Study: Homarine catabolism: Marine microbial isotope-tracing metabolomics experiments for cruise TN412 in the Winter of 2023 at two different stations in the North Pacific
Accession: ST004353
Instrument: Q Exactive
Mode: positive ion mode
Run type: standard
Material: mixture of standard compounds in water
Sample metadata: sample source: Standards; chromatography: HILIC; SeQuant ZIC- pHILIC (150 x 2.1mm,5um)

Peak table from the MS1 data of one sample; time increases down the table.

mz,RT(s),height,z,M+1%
463.401,377,6.7e4,-,-
357.040,377,5.8e4,-,-
379.022,377,1.5e5,-,-
401.102,377,1.3e5,-,-
343.295,377,7.2e4,-,-
337.047,377,6.8e4,-,-
195.123,377,5.7e4,-,-
215.088,377,4.7e4,-,-
93.058,378,1.1e5,-,-
138.140,378,5.6e4,-,-
115.095,378,4.4e4,-,-
274.274,379,1.1e5,-,-
138.476,379,9.9e4,-,-
112.421,379,6.4e4,-,-
138.175,379,4.7e4,-,-
315.301,379,4.6e4,-,-
137.635,380,9.3e4,-,-
105.045,380,6.5e4,-,-
315.073,381,9.3e4,-,-
138.476,381,7.4e4,-,-
227.213,381,7.3e4,-,-
185.059,381,7.1e4,-,-
213.094,381,6.1e4,-,-
126.434,382,6.1e4,-,-
252.122,383,1.7e5,-,-
125.108,383,1.0e5,-,-
263.114,383,9.9e4,-,-
463.401,383,8.3e4,-,-
127.072,384,1.5e5,-,-
401.004,384,1.0e5,-,-
78.035,385,7.8e4,-,-
91.030,387,1.1e5,-,-
248.170,387,1.2e5,-,-
313.176,387,1.2e5,-,-
434.084,387,7.2e4,-,-
113.035,388,9.1e4,-,-
250.980,388,7.8e4,-,-
70.066,389,1.1e5,-,-
247.155,389,1.0e5,-,-
117.102,389,9.6e4,-,-
112.062,389,9.3e4,-,-
213.094,389,7.4e4,-,-
167.093,389,6.5e4,-,-
101.071,390,1.7e5,-,-
144.066,390,1.3e5,-,-
97.076,390,1.1e5,-,-
85.077,390,9.2e4,-,-
125.700,390,7.0e4,-,-
354.994,390,5.7e4,-,-
456.066,391,1.3e5,-,-
256.166,391,8.2e4,-,-
497.136,391,6.1e4,-,-
136.112,391,6.0e4,-,-
104.062,391,5.2e4,-,-
240.142,392,1.5e5,-,-
80.050,392,1.2e5,-,-
77.039,392,1.0e5,-,-
279.159,392,6.3e4,-,-
115.123,392,6.1e4,-,-
118.123,392,4.8e4,-,-
142.086,393,7.6e4,-,-
128.067,393,6.1e4,-,-
109.076,393,4.7e4,-,-
88.051,393,3.8e4,-,-
373.080,394,8.6e4,-,-
125.043,395,1.2e5,-,-
284.295,395,9.1e4,-,-
93.041,395,7.3e4,-,-
223.097,395,4.9e4,-,-
360.228,396,1.2e5,-,-
140.107,396,5.7e4,-,-
91.042,396,1.6e5,-,-
478.147,396,1.6e5,-,-
230.248,396,7.7e4,-,-
180.160,396,7.7e4,-,-
343.296,396,6.1e4,-,-
79.055,396,5.7e4,-,-
97.040,396,4.9e4,-,-
107.077,397,1.7e5,-,-
77.039,397,1.0e5,-,-
415.295,397,8.7e4,-,-
339.264,397,7.4e4,-,-
105.045,397,6.7e4,-,-
195.123,397,6.4e4,-,-
267.059,397,5.8e4,-,-
151.097,397,4.3e4,-,-
104.058,398,1.7e5,-,-
289.041,398,1.3e5,-,-
95.050,398,1.1e5,-,-
333.184,398,1.0e5,-,-
217.107,398,4.9e4,-,-
257.151,398,4.0e4,-,-
67.055,399,7.3e4,-,-
145.084,399,4.2e4,-,-
158.154,399,3.5e4,-,-
355.934,400,5.1e4,-,-
494.170,400,3.7e4,-,-
104.062,401,6.2e4,-,-
500.129,401,5.7e4,-,-
315.301,401,5.7e4,-,-
313.144,401,5.4e4,-,-
163.075,401,4.7e4,-,-
504.307,401,4.6e4,-,-
335.179,401,4.6e4,-,-
199.169,401,3.8e4,-,-
96.081,402,9.9e4,-,-
239.149,402,3.8e4,-,-
116.017,402,3.8e4,-,-
493.166,403,1.4e5,-,-
77.039,403,1.2e5,-,-
163.123,403,9.8e4,-,-
112.200,403,3.0e4,-,-
417.135,404,1.6e5,-,-
70.066,404,9.3e4,-,-
130.086,404,5.5e4,-,-
107.071,405,5.7e4,-,-
492.324,405,4.9e4,-,-
475.140,405,4.1e4,-,-
171.138,405,3.9e4,-,-
112.087,406,1.2e5,-,-
290.269,406,6.6e4,-,-
217.107,406,4.6e4,-,-
112.050,406,4.4e4,-,-
112.174,406,4.2e4,-,-
111.805,407,4.8e4,-,-
332.185,407,4.1e4,-,-
104.791,407,3.4e4,-,-
177.055,407,3.0e4,-,-
215.088,407,2.5e4,-,-
313.996,408,4.3e4,-,-
428.276,408,3.9e4,-,-
223.097,408,3.7e4,-,-
130.159,409,1.2e5,-,-
239.149,409,3.5e4,-,-
72.045,409,2.5e4,-,-
261.121,412,9.4e4,-,-
98.985,412,5.0e4,-,-
228.123,412,4.9e4,-,-
341.103,412,4.5e4,-,-
87.056,412,4.2e4,-,-
127.087,412,4.1e4,-,-
430.130,412,3.9e4,-,-
163.075,412,3.5e4,-,-
262.144,412,2.6e4,-,-
134.064,413,2.9e4,-,-
316.285,413,2.9e4,-,-
89.060,414,3.8e4,-,-
360.987,414,3.7e4,-,-
399.108,414,3.3e4,-,-
319.055,415,5.0e4,-,-
217.089,415,3.8e4,-,-
112.025,415,3.6e4,-,-
112.076,415,3.3e4,-,-
143.082,415,3.2e4,-,-
109.102,416,3.6e4,-,-
142.123,416,3.2e4,-,-
98.061,416,3.0e4,-,-
233.112,416,3.0e4,-,-
461.084,416,2.7e4,-,-
440.105,416,2.5e4,-,-
335.978,417,3.9e4,-,-
209.069,417,2.8e4,-,-
312.041,418,9.4e4,-,-
139.123,418,3.9e4,-,-
102.128,418,3.6e4,-,-
149.117,418,3.3e4,-,-
216.095,418,2.8e4,-,-
439.102,419,9.7e4,-,-
383.400,419,4.4e4,-,-
392.288,419,4.2e4,-,-
107.071,419,4.0e4,-,-
60.057,419,2.7e4,-,-
112.421,420,4.4e4,-,-
88.051,420,3.8e4,-,-
428.275,420,2.9e4,-,-
167.107,420,2.7e4,-,-
69.045,421,8.0e4,-,-
141.113,421,6.0e4,-,-
257.267,421,2.7e4,-,-
126.103,422,1.7e5,-,-
117.103,422,1.6e5,-,-
309.041,422,1.3e5,-,-
109.076,422,1.1e5,-,-
85.077,422,1.1e5,-,-
168.069,422,7.8e4,-,-
117.066,422,7.8e4,-,-
127.087,422,7.0e4,-,-
99.092,422,5.7e4,-,-
484.057,422,3.1e4,-,-
355.368,422,2.8e4,-,-
145.985,422,2.3e4,-,-
156.991,423,3.5e4,-,-
60.058,423,2.7e4,-,-
154.086,424,3.2e4,-,-
93.045,424,3.1e4,-,-
215.088,424,3.0e4,-,-
120.066,424,3.0e4,-,-
113.110,425,1.8e5,-,-
153.139,425,4.2e4,-,-
67.042,425,3.6e4,-,-
251.985,425,3.5e4,-,-
156.052,425,3.3e4,-,-
195.088,426,4.8e4,-,-
262.105,426,4.2e4,-,-
330.264,426,3.4e4,-,-
144.066,427,1.5e5,-,-
183.107,427,1.0e5,-,-
166.050,427,4.0e4,-,-
178.986,427,3.4e4,-,-
163.075,427,5.8e4,-,-
409.008,427,4.1e4,-,-
337.047,427,4.0e4,-,-
112.201,427,3.2e4,-,-
200.054,428,1.6e5,-,-
136.961,429,4.8e4,-,-
94.041,430,8.5e4,-,-
307.151,430,5.0e4,-,-
190.050,430,2.9e4,-,-
181.010,431,1.5e5,-,-
178.072,431,1.3e5,-,-
311.040,431,4.7e4,-,-
166.975,431,4.2e4,-,-
392.097,431,4.2e4,-,-
356.989,431,3.5e4,-,-
370.116,432,7.7e4,-,-
207.018,432,5.5e4,-,-
137.463,432,4.6e4,-,-
88.051,432,4.1e4,-,-
183.102,432,3.5e4,-,-
202.992,432,3.5e4,-,-
114.128,432,3.5e4,-,-
284.087,432,3.3e4,-,-
160.025,433,6.0e4,-,-
136.630,433,4.9e4,-,-
213.094,433,4.0e4,-,-
136.927,433,3.1e4,-,-
210.135,434,8.0e4,-,-
89.108,434,6.8e4,-,-
279.159,434,5.8e4,-,-
234.185,434,5.7e4,-,-
360.016,434,4.7e4,-,-
217.089,434,3.6e4,-,-
225.146,434,3.2e4,-,-
137.130,435,3.9e4,-,-
199.169,435,3.3e4,-,-
116.017,435,2.8e4,-,-
112.174,436,3.6e4,-,-
151.096,437,4.6e4,-,-
164.136,437,3.2e4,-,-
106.066,437,5.2e4,-,-
216.096,437,4.8e4,-,-
112.062,438,6.3e4,-,-
313.996,438,5.4e4,-,-
186.124,438,3.5e4,-,-
96.056,438,2.8e4,-,-
73.065,439,5.1e4,-,-
532.439,439,3.6e4,-,-
467.147,439,3.5e4,-,-
112.421,439,3.5e4,-,-
98.060,440,3.2e4,-,-
158.154,440,3.2e4,-,-
401.248,440,2.6e4,-,-
84.081,440,2.6e4,-,-
144.927,441,3.5e4,-,-
87.056,441,3.1e4,-,-
98.985,442,3.3e4,-,-
313.143,443,4.4e4,-,-
106.053,443,2.7e4,-,-
180.102,443,2.4e4,-,-
384.358,444,4.4e4,-,-
360.988,444,2.5e4,-,-
77.083,444,2.3e4,-,-
193.002,445,3.1e4,-,-
265.104,445,2.8e4,-,-
193.095,446,1.4e5,-,-
257.152,446,3.9e4,-,-
447.160,446,3.3e4,-,-
112.200,446,2.9e4,-,-
114.067,446,2.7e4,-,-
103.095,446,2.6e4,-,-
156.077,446,2.5e4,-,-
212.033,447,7.1e4,-,-
336.326,447,5.9e4,-,-
158.081,447,4.4e4,-,-
492.323,447,4.3e4,-,-
226.180,447,4.0e4,-,-
177.055,447,3.3e4,-,-
144.928,447,3.1e4,-,-
215.088,447,2.7e4,-,-
383.400,448,4.2e4,-,-
156.991,448,4.1e4,-,-
297.049,448,4.0e4,-,-
399.109,448,3.3e4,-,-
107.967,448,2.7e4,-,-
160.097,448,2.6e4,-,-
113.109,448,1.6e5,-,-
235.081,448,1.3e5,-,-
341.104,448,5.1e4,-,-
256.059,448,4.6e4,-,-
428.276,448,3.2e4,-,-
239.149,448,2.9e4,-,-
147.080,449,3.6e4,-,-
178.986,449,3.3e4,-,-
255.091,449,3.1e4,-,-
506.040,450,4.1e4,-,-
134.064,450,2.5e4,-,-
294.952,451,8.6e4,-,-
77.073,452,8.8e4,-,-
195.123,452,5.0e4,-,-
259.148,452,3.7e4,-,-
165.114,453,7.1e4,-,-
157.097,453,5.8e4,-,-
91.042,453,3.3e4,-,-
217.089,453,3.1e4,-,-
154.086,453,2.8e4,-,-
113.109,454,1.5e5,-,-
437.161,454,4.5e4,-,-
339.621,455,6.9e4,-,-
139.988,455,4.9e4,-,-
115.095,455,4.8e4,-,-
82.053,455,4.4e4,-,-
365.207,455,3.3e4,-,-
89.071,456,1.8e5,-,-
62.982,456,1.3e5,-,-
326.056,456,1.2e5,-,-
114.128,456,7.2e4,-,-
138.066,456,7.0e4,-,-
166.098,456,6.4e4,-,-
139.123,456,6.3e4,-,-
100.040,456,5.6e4,-,-
248.089,456,4.9e4,-,-
176.066,457,9.2e4,-,-
213.094,457,6.1e4,-,-
173.129,457,5.9e4,-,-
135.102,457,5.5e4,-,-
215.114,457,4.8e4,-,-
199.169,457,3.2e4,-,-
345.120,458,1.6e5,-,-
323.139,458,1.6e5,-,-
87.100,458,1.1e5,-,-
245.115,458,5.5e4,-,-
111.067,458,4.5e4,-,-
530.142,458,3.5e4,-,-
175.059,458,8.3e4,-,-
112.139,458,6.1e4,-,-
136.051,458,5.9e4,-,-
108.056,458,2.9e4,-,-
153.077,459,8.5e4,-,-
449.385,459,6.7e4,-,-
112.421,459,4.7e4,-,-
362.031,460,1.3e5,-,-
237.110,460,1.2e5,-,-
111.744,460,9.1e4,-,-
135.067,460,8.4e4,-,-
112.359,460,7.8e4,-,-
215.088,460,4.7e4,-,-
346.124,460,3.4e4,-,-
156.014,461,1.7e5,-,-
382.083,461,1.6e5,-,-
84.064,461,1.3e5,-,-
150.007,461,8.6e4,-,-
200.122,461,7.7e4,-,-
387.154,463,8.1e4,-,-
66.035,463,4.9e4,-,-
124.031,464,3.2e4,-,-
222.113,465,3.3e4,-,-
446.168,466,3.1e4,-,-
284.295,467,5.5e4,-,-
343.296,467,4.8e4,-,-
315.301,467,3.7e4,-,-
89.060,467,2.6e4,-,-
166.975,468,3.9e4,-,-
172.097,468,2.9e4,-,-
154.072,468,4.9e4,-,-
112.421,468,3.5e4,-,-
240.109,468,3.4e4,-,-
177.055,468,3.1e4,-,-
441.103,470,8.8e4,-,-
207.018,470,4.2e4,-,-
111.805,470,3.5e4,-,-
154.086,470,2.8e4,-,-
171.138,471,3.4e4,-,-
193.002,471,2.7e4,-,-
123.100,472,3.9e4,-,-
244.118,472,3.2e4,-,-
146.045,472,3.1e4,-,-
116.017,472,2.7e4,-,-
374.024,473,1.4e5,-,-
194.118,473,1.4e5,-,-
585.112,473,7.4e4,-,-
392.288,473,5.9e4,-,-
178.986,473,4.1e4,-,-
277.118,473,3.3e4,-,-
147.080,473,2.5e4,-,-
213.123,474,1.0e5,-,-
284.197,474,7.9e4,-,-
143.082,474,7.0e4,-,-
128.082,474,5.8e4,-,-
129.066,474,5.5e4,-,-
139.123,474,5.1e4,-,-
